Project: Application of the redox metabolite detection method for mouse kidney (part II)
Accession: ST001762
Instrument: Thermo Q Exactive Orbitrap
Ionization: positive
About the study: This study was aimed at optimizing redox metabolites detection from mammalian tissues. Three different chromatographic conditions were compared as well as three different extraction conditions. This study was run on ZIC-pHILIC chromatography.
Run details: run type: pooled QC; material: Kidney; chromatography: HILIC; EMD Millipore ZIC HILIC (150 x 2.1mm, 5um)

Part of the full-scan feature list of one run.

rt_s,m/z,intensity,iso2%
530,306.154,7.6e5,-
530,221.003,4.4e5,-
532,280.092,2.0e7,2
532,333.086,6.9e6,2
532,296.066,2.4e6,-
532,478.106,5.6e5,-
532,198.097,5.5e5,-
533,90.055,1.0e7,-
533,125.000,1.6e6,-
533,132.117,5.4e5,-
533,427.088,3.7e5,-
533,133.083,3.4e5,-
535,74.096,5.9e6,-
535,132.066,3.0e6,-
535,132.071,2.0e6,-
535,537.195,7.9e5,-
535,132.069,4.8e5,-
535,98.983,3.9e5,-
536,247.129,1.5e6,-
536,487.199,7.3e5,-
537,132.077,2.5e8,-
537,90.055,1.1e7,-
537,362.083,5.5e6,-
537,336.087,4.4e6,-
537,389.179,3.3e6,-
537,133.074,2.5e6,-
537,114.066,1.3e6,-
537,263.146,5.5e5,-
537,405.106,4.3e5,-
537,210.061,3.9e5,-
539,515.213,5.5e6,-
539,258.091,2.9e6,-
539,125.000,2.7e6,-
539,361.087,1.5e6,-
539,370.052,8.2e5,-
539,446.159,6.9e5,-
539,530.122,6.6e5,-
539,86.096,6.6e5,-
540,258.124,8.4e6,-
540,259.107,4.0e6,-
